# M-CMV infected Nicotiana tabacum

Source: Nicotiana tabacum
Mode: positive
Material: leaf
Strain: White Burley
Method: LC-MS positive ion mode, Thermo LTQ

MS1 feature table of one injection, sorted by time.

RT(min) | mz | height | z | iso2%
3.68 | 519.2 | 6.4e4 | - | -
3.68 | 412.3 | 1.6e4 | - | -
3.68 | 521.2 | 1.5e4 | - | -
3.68 | 541.4 | 1.5e4 | - | -
3.69 | 388.3 | 6.0e4 | 1 | -
3.69 | 824.3 | 5.9e4 | 1 | 17
3.69 | 411.4 | 5.1e4 | 1 | -
3.69 | 208.1 | 2.6e4 | - | -
3.69 | 325.3 | 2.1e4 | - | -
3.69 | 527.4 | 1.8e4 | - | -
3.69 | 686.3 | 5.9e4 | 1 | 19
3.69 | 379.3 | 5.3e4 | - | -
3.69 | 378.3 | 5.0e4 | - | -
3.69 | 92.2 | 3.3e4 | - | -
3.69 | 845.6 | 3.1e4 | 1 | -
3.69 | 383.4 | 1.9e4 | - | -
3.69 | 350.3 | 1.6e4 | - | -
3.69 | 230.2 | 1.6e4 | - | -
3.69 | 121.1 | 1.4e4 | - | -
3.70 | 162.0 | 5.1e4 | - | -
3.70 | 306.3 | 5.1e4 | 1 | -
3.70 | 439.4 | 4.8e4 | 1 | -
3.70 | 533.7 | 2.2e4 | - | -
3.70 | 540.4 | 1.6e4 | - | -
3.70 | 346.3 | 1.5e4 | - | -
3.70 | 333.4 | 1.4e4 | - | -
3.70 | 408.3 | 1.4e4 | - | -
3.71 | 145.0 | 2.8e4 | - | -
3.71 | 414.6 | 1.6e4 | - | -
3.71 | 787.4 | 1.5e4 | 1 | -
3.72 | 124.0 | 4.4e4 | - | -
3.72 | 534.2 | 1.4e4 | - | -
3.72 | 468.3 | 5.2e4 | - | -
3.72 | 469.4 | 3.7e4 | 1 | -
3.72 | 115.1 | 1.8e4 | - | -
3.72 | 538.1 | 1.6e4 | - | -
3.73 | 536.2 | 1.8e4 | - | -
3.73 | 273.2 | 1.7e4 | - | -
3.73 | 609.8 | 1.4e4 | - | -
3.74 | 758.2 | 1.5e4 | - | -
3.74 | 851.6 | 1.4e4 | - | -
3.74 | 459.5 | 1.4e4 | - | -
3.75 | 386.9 | 6.6e4 | - | -
3.75 | 209.1 | 4.8e4 | - | -
3.75 | 294.3 | 3.7e4 | - | -
3.75 | 360.1 | 3.4e4 | - | -
3.75 | 455.4 | 2.5e4 | 1 | -
3.75 | 461.4 | 2.0e4 | 1 | -
3.76 | 370.4 | 4.1e4 | - | -
3.76 | 293.9 | 3.8e4 | - | -
3.76 | 271.3 | 1.9e4 | - | -
3.76 | 517.4 | 1.5e4 | - | -
3.76 | 760.4 | 1.3e4 | 1 | -
3.76 | 285.2 | 4.8e4 | - | -
3.76 | 270.2 | 4.6e4 | - | -
3.76 | 617.3 | 2.1e4 | 1 | -
3.76 | 843.8 | 2.1e4 | - | -
3.76 | 401.3 | 1.9e4 | - | -
3.76 | 874.5 | 1.5e4 | - | -
3.77 | 521.3 | 4.4e4 | - | -
3.77 | 821.3 | 3.3e4 | - | -
3.77 | 176.1 | 3.0e4 | - | -
3.77 | 286.2 | 2.2e4 | - | -
3.77 | 861.5 | 2.1e4 | 1 | -
3.77 | 275.2 | 1.7e4 | - | -
3.77 | 472.4 | 1.6e4 | - | -
3.78 | 345.3 | 1.6e4 | - | -
3.78 | 350.3 | 1.5e4 | - | -
3.78 | 668.5 | 1.4e4 | - | -
3.78 | 236.1 | 6.5e4 | - | -
3.78 | 520.8 | 2.5e4 | - | -
3.78 | 759.5 | 2.3e4 | - | -
3.78 | 215.1 | 2.1e4 | - | -
3.79 | 362.3 | 2.1e4 | - | -
3.79 | 331.3 | 1.6e4 | - | -
3.80 | 278.5 | 3.5e4 | - | -
3.80 | 465.1 | 1.9e4 | - | -
3.80 | 269.3 | 1.8e4 | - | -
3.80 | 495.5 | 1.6e4 | - | -
3.80 | 225.1 | 4.4e4 | - | -
3.80 | 264.2 | 2.6e4 | - | -
3.81 | 190.1 | 4.8e4 | - | -
3.81 | 492.5 | 4.6e4 | - | -
3.81 | 493.5 | 3.3e4 | - | -
3.81 | 823.5 | 2.7e4 | 1 | -
3.81 | 494.6 | 1.9e4 | - | -
3.81 | 347.3 | 1.5e4 | - | -
3.82 | 321.3 | 7.2e4 | 1 | 12
3.82 | 296.0 | 4.6e4 | - | -
3.82 | 504.0 | 3.8e4 | - | -
3.82 | 423.5 | 2.3e4 | - | -
3.83 | 299.1 | 5.7e4 | - | -
3.83 | 168.0 | 4.9e4 | - | -
3.83 | 300.1 | 3.3e4 | - | -
3.83 | 926.2 | 3.1e4 | - | -
3.83 | 283.3 | 2.3e4 | - | -
3.83 | 298.1 | 2.1e4 | - | -
3.83 | 466.4 | 1.6e4 | - | -
3.83 | 387.7 | 6.0e4 | - | -
3.83 | 172.1 | 5.8e4 | - | -
3.83 | 166.2 | 4.2e4 | - | -
3.83 | 149.1 | 3.8e4 | - | -
3.83 | 139.1 | 1.6e4 | - | -
3.83 | 430.2 | 1.4e4 | - | -
3.84 | 371.2 | 6.7e4 | 1 | -
3.84 | 703.9 | 1.8e4 | - | -
3.84 | 489.5 | 1.6e4 | - | -
3.84 | 251.2 | 1.5e4 | - | -
3.85 | 185.1 | 4.4e4 | - | -
3.85 | 86.3 | 3.3e4 | - | -
3.85 | 704.5 | 2.6e4 | - | -
3.85 | 314.2 | 2.2e4 | - | -
3.85 | 384.4 | 1.9e4 | - | -
3.86 | 377.2 | 5.7e4 | - | -
3.86 | 376.4 | 3.3e4 | - | -
3.86 | 382.4 | 3.0e4 | - | -
3.86 | 533.5 | 2.7e4 | - | -
3.86 | 687.3 | 2.6e4 | - | -
3.86 | 539.4 | 2.5e4 | - | -
3.86 | 361.4 | 2.3e4 | - | -
3.86 | 517.1 | 2.3e4 | - | -
3.86 | 406.2 | 2.2e4 | - | -
3.86 | 360.4 | 2.0e4 | - | -
3.86 | 381.4 | 1.8e4 | - | -
3.86 | 325.4 | 1.6e4 | - | -
3.86 | 346.4 | 1.6e4 | - | -
3.86 | 359.4 | 1.5e4 | - | -
3.86 | 724.6 | 1.4e4 | - | -
3.86 | 319.2 | 6.4e4 | 1 | -
3.86 | 292.3 | 6.4e4 | 1 | -
3.86 | 259.1 | 3.5e4 | - | -
3.86 | 188.0 | 2.9e4 | - | -
3.86 | 383.3 | 2.5e4 | - | -
3.87 | 520.1 | 4.5e4 | - | -
3.87 | 258.1 | 2.4e4 | - | -
3.88 | 666.1 | 4.5e4 | 1 | 21
3.88 | 218.1 | 4.2e4 | - | -
3.88 | 375.2 | 1.8e4 | - | -
3.88 | 821.3 | 7.5e4 | 1 | -
3.88 | 186.1 | 5.3e4 | - | -
3.88 | 838.1 | 4.9e4 | 1 | -
3.88 | 843.5 | 4.1e4 | 1 | -
3.88 | 90.1 | 3.7e4 | - | -
3.88 | 451.1 | 3.0e4 | - | -
3.88 | 397.4 | 2.5e4 | - | -
3.88 | 315.4 | 2.0e4 | - | -
3.88 | 257.3 | 1.8e4 | - | -
3.88 | 671.6 | 1.7e4 | - | -
3.89 | 823.2 | 4.6e4 | - | -
3.89 | 179.3 | 3.6e4 | - | -
3.89 | 467.8 | 2.9e4 | - | -
3.89 | 510.0 | 2.7e4 | - | -
3.89 | 837.3 | 2.6e4 | - | -
3.89 | 313.3 | 2.4e4 | - | -
3.89 | 511.4 | 1.9e4 | - | -
3.89 | 387.3 | 1.4e4 | - | -
3.89 | 358.4 | 1.4e4 | - | -
3.89 | 455.6 | 1.4e4 | - | -
3.90 | 935.1 | 6.1e4 | 1 | -
3.90 | 501.3 | 3.5e4 | 1 | -
3.90 | 934.4 | 2.7e4 | - | -
3.90 | 495.3 | 2.4e4 | - | -
3.90 | 336.3 | 1.7e4 | 1 | -
3.91 | 619.7 | 4.3e4 | 1 | -
3.91 | 620.2 | 3.1e4 | - | -
3.91 | 850.9 | 3.0e4 | - | -
3.91 | 510.2 | 2.7e4 | - | -
3.91 | 845.6 | 2.3e4 | - | -
3.91 | 513.3 | 2.1e4 | - | -
3.91 | 471.3 | 2.0e4 | - | -
3.91 | 757.5 | 1.3e4 | - | -
3.91 | 767.1 | 4.8e4 | 1 | -
3.91 | 472.4 | 3.0e4 | - | -
3.91 | 768.0 | 1.9e4 | - | -
3.91 | 625.4 | 1.7e4 | - | -
3.91 | 453.3 | 1.4e4 | - | -
3.92 | 389.4 | 4.0e4 | - | -
3.92 | 390.4 | 2.8e4 | - | -
3.92 | 483.2 | 2.3e4 | 1 | -
3.92 | 523.4 | 1.5e4 | - | -
3.93 | 482.6 | 1.9e4 | - | -
3.93 | 467.3 | 1.7e4 | - | -
3.93 | 468.3 | 1.6e4 | - | -
3.93 | 519.2 | 3.7e4 | - | -
3.93 | 193.3 | 2.7e4 | - | -
3.93 | 335.6 | 2.2e4 | - | -
3.93 | 603.1 | 2.0e4 | - | -
3.93 | 157.1 | 2.0e4 | - | -
3.93 | 626.3 | 1.9e4 | - | -
3.94 | 319.1 | 6.5e4 | - | -
3.94 | 362.3 | 3.2e4 | - | -
3.94 | 414.2 | 3.0e4 | - | -
3.94 | 363.2 | 2.6e4 | 1 | -
3.94 | 341.3 | 1.8e4 | - | -
3.94 | 282.2 | 1.6e4 | - | -
3.94 | 419.4 | 1.5e4 | - | -
3.95 | 477.5 | 2.7e4 | - | -
3.95 | 332.3 | 1.7e4 | - | -
3.95 | 334.3 | 1.4e4 | - | -
3.96 | 356.3 | 4.0e4 | - | -
